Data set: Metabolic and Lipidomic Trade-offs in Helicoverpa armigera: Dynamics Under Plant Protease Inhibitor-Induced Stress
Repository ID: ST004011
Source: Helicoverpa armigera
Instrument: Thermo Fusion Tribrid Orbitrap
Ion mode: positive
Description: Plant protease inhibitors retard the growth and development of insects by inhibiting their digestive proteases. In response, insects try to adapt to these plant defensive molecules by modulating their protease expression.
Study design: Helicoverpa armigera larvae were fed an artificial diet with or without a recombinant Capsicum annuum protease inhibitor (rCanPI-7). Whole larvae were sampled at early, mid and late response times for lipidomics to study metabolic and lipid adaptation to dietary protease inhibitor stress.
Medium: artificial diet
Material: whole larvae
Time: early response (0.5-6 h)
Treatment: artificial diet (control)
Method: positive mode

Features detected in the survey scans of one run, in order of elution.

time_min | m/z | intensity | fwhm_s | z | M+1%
9.22 | 848.443 | 4.0e4 | 11 | - | -
9.22 | 802.498 | 3.9e4 | 9 | - | -
9.25 | 758.534 | 7.1e5 | 19 | 1 | 44
9.25 | 640.515 | 6.9e5 | 33 | 1 | 43
9.25 | 523.355 | 6.4e5 | 13 | 1 | 34
9.25 | 702.507 | 5.2e5 | 19 | 1 | 47
9.25 | 407.367 | 4.7e5 | 13 | 1 | 41
9.25 | 530.457 | 3.4e5 | 13 | 1 | 38
9.25 | 529.436 | 2.3e5 | 15 | 1 | 47
9.25 | 776.576 | 1.9e5 | 39 | 1 | 45
9.25 | 977.670 | 1.8e5 | 37 | - | -
9.25 | 623.488 | 6.6e4 | 17 | - | -
9.25 | 780.517 | 6.4e4 | 15 | - | -
9.25 | 600.556 | 4.9e4 | 7 | - | -
9.25 | 579.462 | 4.1e4 | 13 | - | -
9.25 | 770.852 | 4.1e4 | 50 | - | -
9.28 | 540.427 | 3.3e5 | 13 | 1 | 36
9.28 | 590.477 | 1.4e5 | 26 | 1 | 44
9.28 | 868.508 | 9.4e4 | 15 | - | -
9.28 | 601.444 | 8.5e4 | 28 | - | -
9.28 | 661.445 | 8.3e4 | 13 | 1 | 55
9.28 | 434.306 | 8.1e4 | 13 | - | -
9.28 | 696.561 | 5.6e4 | 35 | - | -
9.28 | 366.373 | 5.2e4 | 13 | - | -
9.31 | 850.544 | 9.3e5 | 17 | 1 | 46
9.31 | 800.521 | 4.8e5 | 17 | 1 | 48
9.31 | 407.290 | 3.1e5 | 15 | 1 | 25
9.31 | 615.368 | 2.7e5 | 28 | 1 | 46
9.31 | 833.518 | 2.3e5 | 19 | 1 | 50
9.31 | 877.482 | 1.4e5 | 17 | 1 | 41
9.31 | 670.469 | 1.2e5 | 13 | - | -
9.31 | 637.350 | 7.2e4 | 21 | - | -
9.31 | 429.351 | 7.2e4 | 7 | - | -
9.31 | 535.397 | 6.8e4 | 11 | - | -
9.31 | 760.595 | 6.4e4 | 9 | - | -
9.31 | 353.232 | 4.8e4 | 63 | - | -
9.31 | 467.803 | 4.7e4 | 60 | - | -
9.31 | 596.488 | 4.4e4 | 24 | - | -
9.31 | 761.553 | 4.4e4 | 46 | - | -
9.34 | 649.502 | 9.3e5 | 19 | 1 | 46
9.34 | 666.531 | 7.6e5 | 30 | 1 | 51
9.34 | 644.547 | 2.8e5 | 15 | 1 | 44
9.34 | 855.500 | 2.1e5 | 17 | 1 | 53
9.34 | 900.560 | 1.5e5 | 15 | 1 | 46
9.34 | 635.525 | 1.3e5 | 22 | 1 | 56
9.34 | 619.480 | 1.0e5 | 15 | - | -
9.34 | 732.518 | 8.8e4 | 21 | 1 | 60
9.34 | 971.485 | 6.6e4 | 19 | 1 | 61
9.34 | 639.531 | 5.0e4 | 33 | - | -
9.34 | 694.562 | 4.0e4 | 28 | - | -
9.34 | 571.434 | 3.9e4 | 20 | - | -
9.37 | 642.531 | 8.6e5 | 37 | 1 | 35
9.37 | 822.562 | 3.4e5 | 22 | - | -
9.37 | 972.714 | 2.3e5 | 37 | 1 | 61
9.37 | 631.481 | 2.1e5 | 9 | 1 | 31
9.37 | 903.497 | 1.5e5 | 26 | 1 | 51
9.37 | 691.492 | 1.1e5 | 24 | - | -
9.37 | 956.719 | 8.1e4 | 22 | 1 | 54
9.37 | 470.384 | 6.6e4 | 9 | - | -
9.37 | 820.630 | 5.7e4 | 22 | - | -
9.37 | 414.430 | 5.5e4 | 17 | - | -
9.37 | 1039.473 | 4.4e4 | 9 | - | -
9.37 | 607.513 | 3.9e4 | 15 | - | -
9.37 | 945.469 | 3.8e4 | 7 | - | -
9.41 | 661.528 | 6.1e5 | 13 | 1 | 37
9.41 | 368.388 | 5.2e5 | 15 | 1 | 28
9.41 | 881.516 | 3.4e5 | 19 | 1 | 57
9.41 | 859.534 | 2.3e5 | 19 | 1 | 56
9.41 | 726.508 | 1.0e5 | 22 | - | -
9.41 | 482.530 | 7.9e4 | 9 | - | -
9.41 | 825.585 | 7.7e4 | 28 | - | -
9.41 | 421.329 | 6.3e4 | 24 | - | -
9.41 | 578.512 | 5.6e4 | 9 | - | -
9.41 | 890.550 | 5.5e4 | 15 | - | -
9.41 | 724.491 | 5.4e4 | 21 | - | -
9.41 | 680.481 | 4.6e4 | 239 | - | -
9.44 | 650.536 | 8.9e5 | 15 | 1 | 40
9.44 | 615.499 | 8.6e5 | 15 | 1 | 46
9.44 | 395.388 | 4.1e5 | 13 | 1 | 29
9.44 | 677.546 | 1.6e5 | 15 | 1 | 48
9.44 | 379.259 | 7.5e4 | 15 | - | -
9.44 | 653.535 | 6.6e4 | 21 | - | -
9.44 | 678.567 | 6.2e4 | 9 | - | -
9.44 | 448.415 | 5.2e4 | 9 | - | -
9.44 | 555.856 | 4.7e4 | 60 | - | -
9.47 | 766.539 | 3.7e5 | 17 | 1 | 46
9.47 | 621.520 | 2.4e5 | 19 | 1 | 38
9.47 | 671.466 | 1.8e5 | 24 | 1 | 46
9.47 | 417.370 | 1.5e5 | 13 | - | -
9.47 | 622.540 | 1.1e5 | 28 | - | -
9.47 | 647.537 | 6.7e4 | 11 | - | -
9.47 | 595.433 | 6.6e4 | 28 | - | -
9.47 | 632.525 | 5.9e4 | 13 | - | -
9.47 | 622.450 | 5.8e4 | 13 | - | -
9.47 | 692.495 | 5.8e4 | 21 | - | -
9.47 | 843.596 | 5.5e4 | 15 | - | -
9.47 | 597.487 | 5.4e4 | 11 | - | -
9.47 | 569.384 | 4.1e4 | 22 | - | -
9.47 | 564.462 | 4.0e4 | 19 | - | -
9.47 | 640.551 | 3.7e4 | 34 | - | -
9.50 | 670.562 | 9.9e5 | 28 | 1 | 43
9.50 | 686.476 | 4.4e5 | 15 | - | -
9.50 | 613.483 | 4.0e5 | 17 | - | -
9.50 | 691.538 | 4.0e5 | 15 | 1 | 39
9.50 | 695.510 | 3.1e5 | 13 | 1 | 47
9.50 | 823.566 | 2.1e5 | 24 | - | -
9.50 | 616.421 | 2.0e5 | 13 | 1 | 37
9.50 | 796.547 | 1.6e5 | 26 | - | -
9.50 | 615.439 | 1.1e5 | 11 | - | -
9.50 | 621.376 | 9.0e4 | 9 | - | -
9.50 | 838.641 | 7.8e4 | 15 | - | -
9.50 | 689.435 | 6.8e4 | 13 | - | -
9.50 | 818.615 | 6.6e4 | 11 | - | -
9.50 | 652.515 | 6.5e4 | 22 | - | -
9.50 | 623.509 | 6.1e4 | 13 | - | -
9.50 | 698.476 | 6.0e4 | 11 | - | -
9.50 | 763.497 | 5.5e4 | 9 | - | -
9.50 | 291.195 | 5.4e4 | 24 | - | -
9.50 | 731.554 | 5.2e4 | 13 | - | -
9.50 | 696.577 | 4.1e4 | 11 | - | -
9.50 | 607.545 | 3.9e4 | 11 | - | -
9.53 | 976.745 | 7.4e5 | 19 | 1 | 68
9.53 | 794.533 | 1.6e5 | 19 | 1 | 47
9.53 | 697.573 | 1.2e5 | 21 | 1 | 44
9.53 | 984.719 | 8.6e4 | 22 | - | -
9.53 | 828.477 | 8.2e4 | 7 | - | -
9.53 | 577.445 | 6.3e4 | 21 | - | -
9.53 | 599.394 | 6.0e4 | 7 | - | -
9.53 | 688.482 | 5.4e4 | 7 | - | -
9.53 | 762.565 | 4.6e4 | 9 | - | -
9.53 | 611.466 | 4.1e4 | 33 | - | -
9.56 | 762.528 | 5.7e5 | 17 | 1 | 44
9.56 | 981.700 | 3.7e5 | 20 | 1 | 78
9.56 | 818.591 | 2.1e5 | 17 | 1 | 56
9.56 | 614.572 | 1.7e5 | 17 | - | -
9.56 | 661.515 | 1.2e5 | 17 | - | -
9.56 | 598.504 | 8.5e4 | 9 | - | -
9.56 | 662.500 | 5.6e4 | 7 | - | -
9.59 | 750.505 | 2.1e5 | 15 | - | -
9.59 | 412.415 | 1.5e5 | 18 | - | -
9.59 | 767.484 | 1.2e5 | 15 | - | -
9.59 | 806.495 | 1.2e5 | 17 | - | -
9.59 | 745.502 | 1.2e5 | 13 | - | -
9.62 | 784.512 | 1.0e6 | 24 | 1 | 66
9.62 | 788.544 | 8.0e5 | 15 | 1 | 63
9.62 | 675.533 | 7.2e5 | 17 | 1 | 30
9.62 | 632.496 | 7.0e5 | 22 | - | -
9.62 | 614.485 | 3.4e5 | 17 | - | -
9.62 | 405.275 | 3.4e5 | 9 | - | -
9.62 | 703.539 | 3.3e5 | 11 | 1 | 25
9.62 | 669.449 | 3.1e5 | 13 | 1 | 44
9.62 | 793.499 | 3.0e5 | 9 | - | -
9.62 | 319.284 | 2.8e5 | 389 | - | -
9.62 | 622.504 | 2.7e5 | 19 | - | -
9.62 | 533.456 | 2.7e5 | 9 | - | -
9.62 | 627.459 | 2.6e5 | 24 | 1 | 62
9.62 | 533.340 | 2.6e5 | 15 | - | -
9.62 | 771.517 | 2.6e5 | 11 | - | -
9.62 | 687.479 | 2.5e5 | 15 | - | -
9.62 | 545.417 | 2.4e5 | 17 | - | -
9.62 | 784.585 | 2.4e5 | 15 | - | -
9.62 | 305.268 | 2.3e5 | 9 | - | -
9.62 | 555.354 | 2.2e5 | 11 | - | -
9.62 | 482.493 | 2.2e5 | 11 | 1 | 39
9.62 | 980.689 | 2.1e5 | 52 | - | -
9.62 | 599.504 | 2.1e5 | 52 | - | -
9.62 | 709.573 | 2.0e5 | 22 | 1 | 54
9.62 | 511.329 | 1.9e5 | 15 | - | -
9.62 | 621.447 | 1.7e5 | 22 | - | -
9.62 | 573.488 | 1.7e5 | 13 | - | -
9.62 | 336.310 | 1.7e5 | 11 | - | -
9.62 | 966.709 | 1.6e5 | 20 | 1 | 45
9.62 | 577.366 | 1.6e5 | 13 | - | -
9.62 | 978.673 | 1.5e5 | 41 | - | -
9.62 | 783.573 | 1.4e5 | 13 | - | -
9.62 | 687.460 | 1.4e5 | 7 | - | -
9.62 | 546.488 | 1.4e5 | 9 | - | -
9.62 | 756.518 | 1.3e5 | 11 | - | -
9.62 | 589.444 | 1.3e5 | 32 | - | -
9.62 | 813.585 | 1.3e5 | 18 | - | -
9.62 | 684.483 | 1.2e5 | 11 | - | -
9.62 | 434.397 | 1.2e5 | 11 | - | -
9.62 | 467.301 | 1.2e5 | 95 | - | -
9.65 | 513.484 | 8.0e5 | 13 | - | -
9.65 | 512.533 | 7.6e5 | 11 | 1 | 19
9.65 | 685.513 | 7.2e5 | 18 | 1 | 48
9.65 | 512.467 | 5.4e5 | 7 | - | -
9.65 | 540.462 | 2.0e5 | 33 | 1 | 38
9.65 | 333.300 | 1.9e5 | 423 | - | -
9.65 | 707.494 | 1.8e5 | 11 | - | -
9.65 | 523.436 | 1.7e5 | 39 | - | -
9.65 | 600.507 | 1.4e5 | 13 | - | -
9.65 | 787.569 | 1.2e5 | 15 | - | -
9.65 | 489.314 | 1.2e5 | 61 | - | -
9.65 | 445.288 | 1.1e5 | 22 | - | -
9.65 | 808.631 | 1.0e5 | 15 | - | -
9.65 | 807.498 | 1.0e5 | 17 | - | -
9.65 | 789.584 | 9.7e4 | 15 | - | -
9.65 | 312.165 | 9.5e4 | 13 | - | -
9.65 | 815.601 | 9.3e4 | 19 | - | -
